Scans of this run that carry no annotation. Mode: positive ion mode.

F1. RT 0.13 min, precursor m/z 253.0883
59.0594	395
116.9623	718
134.9713	59
195.0267	999

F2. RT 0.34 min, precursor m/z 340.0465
71.0387	121
73.0345	65
88.0642	121
90.0614	58
177.0433	382
179.0405	999
181.0378	332
232.0436	47
285.0501	73
287.0439	84

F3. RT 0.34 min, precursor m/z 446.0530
71.0378	48
88.0645	90
177.0428	684
179.0400	999
181.0368	250
230.0460	59
232.0417	153
234.0414	59
283.0485	167
285.0471	543
287.0441	348
336.0552	75
338.0496	455
340.0471	557
342.0457	50
393.0502	105
446.0583	41

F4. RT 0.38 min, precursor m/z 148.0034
56.0521	31
58.0675	147
60.0824	312
84.0479	333
85.0141	76
85.0466	25
87.9877	52
89.0479	234
102.0531	139
130.0466	251
148.0036	999

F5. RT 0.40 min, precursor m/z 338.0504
112.9000	405
114.8933	102
136.9370	490
138.9378	999
139.9421	288
140.9317	201
141.9119	353
141.9398	76
158.0379	200
165.9642	307
165.9770	205
181.9592	214
201.9321	181
236.9258	245
237.9199	98
238.1083	147
238.9136	98
239.8895	558
239.9186	148
240.1040	164
254.8535	203

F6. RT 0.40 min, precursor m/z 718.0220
112.8963	277
114.8935	207
136.9409	879
218.9417	363
234.9186	999
236.9161	481
292.8748	715
294.8737	489
308.8494	443
316.9170	755
332.8960	409
414.9043	234
512.8729	274
514.8785	245
528.8659	301
559.8649	248
586.8016	397
594.8757	320
610.8589	243
619.7718	326
619.8235	200
657.8553	328

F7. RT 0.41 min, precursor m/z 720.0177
112.8955	365
136.9396	773
218.9421	346
234.9170	999
236.9178	318
292.8773	496
294.8703	439
308.8525	515
310.8464	314
316.9182	468
332.8937	644
334.8866	389
382.7820	236
466.7783	236
472.8611	187
474.8536	231
490.8276	185
532.8333	245
556.6863	244
564.7560	252
604.7855	346
659.8541	365

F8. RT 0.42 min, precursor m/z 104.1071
58.0679	536
59.0755	56
60.0834	588
104.1088	999

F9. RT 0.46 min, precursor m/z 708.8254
136.9397	233
218.9428	113
234.9163	479
316.9198	419
332.8941	462
414.8971	351
430.8694	57
512.8753	679
528.8519	119
610.8467	999
708.8258	455

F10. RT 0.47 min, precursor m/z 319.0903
94.9309	69
136.9403	672
138.9388	999
218.9437	216
220.9042	54
220.9417	443
234.9159	56
236.9166	238
274.9090	57

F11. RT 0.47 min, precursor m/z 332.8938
136.9407	999
234.9179	622
332.8954	165

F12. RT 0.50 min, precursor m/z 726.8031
112.8983	180
176.8760	783
234.9150	636
292.8835	226
332.8976	825
334.8890	742
334.9006	224
339.2879	174
372.8327	810
372.8490	310
432.8689	196
470.8092	194
528.8491	260
530.8107	521
530.8522	999
568.7867	731
628.7811	496
628.8120	284
628.8593	225
666.7544	450
666.8417	195
708.5664	201

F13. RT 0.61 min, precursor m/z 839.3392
425.1340	239
453.1662	999
839.3330	105

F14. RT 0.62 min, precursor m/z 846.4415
119.0853	114
281.1375	63
415.2098	999
432.2364	450
846.4399	178

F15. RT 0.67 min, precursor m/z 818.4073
119.0857	105
135.0797	45
281.1362	50
387.1815	230
404.2062	134
415.2100	999
432.2360	485
633.5842	77
818.4034	189

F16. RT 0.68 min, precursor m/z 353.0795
232.9214	21
232.9786	227
232.9874	31
293.0101	293
353.0830	999

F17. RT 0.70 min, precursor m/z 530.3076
58.0692	32
87.0794	21
88.0798	21
115.0872	33
116.1073	250
119.0831	90
135.0837	33
415.2030	54
415.2305	36
417.2211	39
438.2090	28
513.3054	30
513.3693	10
528.6028	31
530.3096	999

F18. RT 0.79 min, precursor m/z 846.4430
119.0862	97
281.1385	50
415.2118	999
432.2383	297
846.4383	113

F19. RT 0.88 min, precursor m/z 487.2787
59.0628	177
73.0764	15
88.0751	7
100.1117	8
101.1144	10
119.0916	11
148.8882	12
232.9913	12
320.9222	7
324.9077	11
332.1420	13
427.0006	48
427.0188	28
452.3335	13
487.2790	999

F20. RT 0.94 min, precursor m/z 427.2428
59.0629	999
89.0594	244
100.1152	118
105.0005	48
133.0887	90
159.0784	73
163.1116	46
177.1149	65
232.9890	480
298.1319	85
307.1953	133
324.3231	108
337.8559	148
344.9799	116
354.2047	50
355.8654	101
364.8875	136
373.3090	52
410.2853	95
410.3131	388

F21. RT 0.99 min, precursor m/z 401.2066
59.0628	879
401.2022	999

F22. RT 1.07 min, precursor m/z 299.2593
58.0683	58
59.0633	91
96.9517	144
99.0924	90
100.0757	87
130.9384	881
136.9320	62
153.0121	97
158.9935	100
165.1303	50
180.9758	71
187.0005	999
217.0171	282
239.0002	209
239.1315	84
240.2339	249
243.0659	340
245.2257	57
253.2523	61
263.2319	51
271.2749	105
281.2461	505

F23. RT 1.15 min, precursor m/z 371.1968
59.0624	999
195.0369	86
268.2653	130
371.1984	374

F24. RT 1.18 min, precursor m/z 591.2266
116.9681	87
195.0361	999
313.2371	42
532.2552	112
582.3843	41
591.2302	186

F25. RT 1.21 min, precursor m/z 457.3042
59.0623	456
161.1285	42
256.9618	21
314.9886	26
336.9696	35
398.1964	21
399.2495	99
457.3039	999

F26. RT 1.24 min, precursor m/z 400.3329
57.0719	30
83.0872	13
85.0297	66
86.0320	17
98.9857	18
101.0966	18
120.0905	12
121.0687	17
124.9991	13
143.0089	30
165.0907	21
199.0725	166
200.0775	64
271.1537	95
271.1739	22
299.1615	154
300.1649	285
341.2663	19
383.2775	71
400.3306	999

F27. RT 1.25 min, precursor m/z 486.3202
88.0768	193
101.0956	65
195.0346	45
199.0765	236
299.1608	70
299.1743	206
399.2529	999
434.2484	51
434.2623	84
478.2924	106
478.3219	293
486.3190	333

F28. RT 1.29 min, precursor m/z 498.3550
100.1131	122
199.0725	117
299.1623	190
327.2066	91
372.9717	47
399.2530	999
498.3591	324

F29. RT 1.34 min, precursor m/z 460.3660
88.0770	632
119.0854	98
135.0802	88
233.1577	74
249.1128	68
251.1608	42
281.1306	45
288.2693	106
306.2841	136
415.2079	111
419.1860	81
425.2481	66
442.2654	110
460.3623	999

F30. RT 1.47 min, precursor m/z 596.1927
117.0102	56
359.0822	62
415.1476	64
493.0872	42
523.1044	429
579.1617	999
596.1910	240

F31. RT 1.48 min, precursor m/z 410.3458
57.0762	68
59.0694	52
89.0605	115
89.0709	46
115.0746	95
133.0851	214
133.0975	61
149.0246	957
177.1095	135
239.1479	719
267.1751	55
279.1615	50
322.3012	54
350.1702	78
393.2177	82
393.2388	273
393.3240	999
410.3404	995

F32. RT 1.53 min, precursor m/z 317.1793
98.9750	21
110.9747	23
119.0152	59
172.9449	28
196.9170	40
196.9691	40
197.0443	70
256.9655	336
274.9763	36
317.1793	999

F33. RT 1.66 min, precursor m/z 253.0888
59.0631	319
116.9685	681
134.9762	44
195.0363	999
253.0892	87

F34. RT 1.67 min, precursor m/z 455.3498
59.0647	61
261.1070	49
313.2675	142
314.2773	999
375.1750	59
437.2851	259
455.3476	132

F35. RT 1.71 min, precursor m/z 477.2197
117.0110	216
117.0287	46
135.0176	50
165.0369	110
183.0442	485
195.0379	110
229.0038	689
283.1051	96
297.1716	74
314.2834	76
346.9447	53
375.1589	55
379.0987	139
417.1577	87
434.2331	616
435.1692	999
462.2913	123
477.2249	585

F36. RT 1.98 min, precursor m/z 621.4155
104.1067	8
177.1111	9
184.0726	16
319.1973	53
337.2064	11
341.1862	47
367.2919	12
426.3521	50
427.0232	6
427.2530	8
427.3614	117
427.3953	6
472.1852	6
504.3526	8
522.3561	142
559.1686	7
561.2137	20
561.2798	7
612.8616	7
619.4173	7
619.4370	7
621.4130	999

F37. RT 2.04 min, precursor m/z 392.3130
81.0199	21
95.0341	14
113.0582	24
149.0242	47
150.0237	27
164.1064	15
221.1739	48
250.1792	37
262.1776	349
271.9352	14
271.9500	14
276.1916	131
290.2132	15
319.2039	31
374.3070	62
392.3132	999

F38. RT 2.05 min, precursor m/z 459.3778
59.0628	523
195.0410	36
338.9654	47
402.0766	115
418.1137	26
459.3790	999

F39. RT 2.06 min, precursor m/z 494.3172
116.9689	149
195.0356	999
300.2899	50
494.3184	142

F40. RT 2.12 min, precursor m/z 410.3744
59.0630	516
149.0238	220
279.1570	38
393.2076	23
393.2292	62
410.3748	999

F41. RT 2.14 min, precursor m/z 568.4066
184.0735	152
374.3014	45
492.3432	60
510.3530	999
568.4092	116

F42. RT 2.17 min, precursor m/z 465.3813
173.0209	41
292.2981	127
293.3027	999
310.3094	106
311.3127	603
345.2112	44
391.2817	140
447.3060	584

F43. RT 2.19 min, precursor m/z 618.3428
88.0770	91
119.0863	104
133.0656	20
263.1273	34
307.1197	19
397.2007	43
411.1838	24
531.2720	319
618.3409	999

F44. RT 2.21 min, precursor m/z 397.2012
119.0868	606
131.0851	180
133.1050	122
149.0219	187
150.0267	149
176.1544	111
190.1668	125
204.1868	174
246.2293	131
270.2246	406
287.2347	141
288.2413	636
296.1977	117
296.2152	123
306.2548	134
335.2961	127
352.3210	240
362.2727	282
380.2047	163
380.2881	999
380.3205	135
397.2015	549

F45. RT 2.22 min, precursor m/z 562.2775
161.9640	45
441.2084	799
459.2141	73
501.1630	55
502.2616	999
562.2841	274

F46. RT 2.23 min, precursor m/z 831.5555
282.2863	500
300.2791	94
300.2926	94
301.2239	94
301.3014	156
319.1870	129
502.2570	40
531.2523	208
531.2762	125
532.2631	374
532.3058	416
553.2604	999
574.4426	216
575.1735	216
575.2191	130
575.4557	346
649.3910	92
697.3857	95
770.4336	50
770.4590	100
831.5482	560

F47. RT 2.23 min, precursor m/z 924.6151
195.1241	299
377.3257	671
394.3526	999
924.6266	120

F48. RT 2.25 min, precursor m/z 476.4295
100.1123	188
292.3048	49
295.1915	560
296.1975	999
313.2069	59
314.2033	77
314.2129	72
355.2114	88
355.2258	59
356.2192	461
356.2483	96
415.2401	48
416.2650	121
476.4326	745

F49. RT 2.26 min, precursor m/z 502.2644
161.9638	68
428.2300	18
441.2053	323
441.9894	18
443.2606	24
459.2129	29
459.2473	51
459.2648	18
502.2648	999

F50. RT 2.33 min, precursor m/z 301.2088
59.0604	8
62.0656	42
79.0527	12
132.9345	24
180.9791	185
188.9955	31
198.9918	15
241.0425	8
245.0487	16
245.0748	24
265.2747	22
266.1869	17
266.2260	17
283.2840	75
283.2980	38
284.2603	20
284.2740	17
284.2906	35
301.2125	999

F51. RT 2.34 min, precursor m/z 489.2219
146.8716	27
148.8892	86
195.0357	71
232.9835	416
250.9969	66
295.0089	38
295.1994	38
359.3002	17
385.1971	17
429.2644	27
446.2633	28
448.1152	19
489.2256	999

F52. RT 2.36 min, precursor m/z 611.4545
232.9807	48
281.1773	40
295.1958	999
313.2079	163
355.0708	45
355.2132	130
355.2369	80
490.2047	45
491.2261	185
551.2738	42
551.4366	980
569.4446	73
611.4501	241

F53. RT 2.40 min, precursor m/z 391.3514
57.0733	48
59.0624	660
116.9703	142
149.0225	999
167.0334	83
177.0871	49
195.0341	157
196.0405	165
197.0423	165
207.1007	79
214.9488	55
271.9387	60
279.1548	100
283.1480	57
331.1482	53
356.2870	61
356.3009	55
356.9404	55
373.0608	119
373.2872	57
374.3220	80
391.3514	794

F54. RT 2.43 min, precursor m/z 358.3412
59.0623	404
91.0545	49
165.0673	53
228.0895	52
229.0446	104
256.9646	257
341.0921	999
341.2267	42
358.3445	188

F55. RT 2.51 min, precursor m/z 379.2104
100.1116	90
116.9703	65
149.0264	229
195.0372	63
214.9497	66
261.1450	73
279.0865	75
280.0929	199
280.1135	125
321.2108	999
338.1885	55
339.2209	83

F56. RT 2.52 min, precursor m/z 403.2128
86.0329	11
209.0797	22
217.0155	13
321.2128	184
343.1982	165
362.2459	29
403.2130	999

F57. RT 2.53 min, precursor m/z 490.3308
100.1138	30
283.2016	18
294.9868	12
318.3115	159
336.3255	134
336.3495	19
370.1658	20
371.2214	51
416.2755	22
416.2877	43
455.3406	53
472.3183	58
490.3294	999

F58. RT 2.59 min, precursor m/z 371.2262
57.0705	15
59.0627	150
88.9387	18
89.0754	18
100.1150	19
116.9686	153
129.0566	25
148.8907	18
184.8598	20
195.0327	305
232.9801	15
252.9676	23
268.2643	80
310.9914	26
326.3053	165
328.9968	90
329.0245	18
353.0231	27
353.0466	37
354.3405	60
371.2253	999

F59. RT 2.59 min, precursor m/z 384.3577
59.0631	999
149.0250	60
288.9362	166
324.2077	53
349.0304	55
367.3226	56
384.3536	898

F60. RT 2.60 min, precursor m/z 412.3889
59.0629	740
83.0894	121
100.1132	662
146.8755	100
148.8940	137
150.0285	120
195.0318	59
217.0163	519
218.0197	720
232.9834	420
293.0036	331
324.3259	126
352.0347	79
353.2732	79
371.2251	156
371.2565	54
376.3154	439
376.3253	95
377.2521	54
395.2298	139
395.3968	84
412.3895	999

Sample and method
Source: Mus musculus
Sample: material: sciatic nerve; strain: BL6 (C57BL/6J); method: QTOF positive mode; time: 36 weeks of age; treatment: high-fat diet (54% kcal lard); genotype: wild type
Project: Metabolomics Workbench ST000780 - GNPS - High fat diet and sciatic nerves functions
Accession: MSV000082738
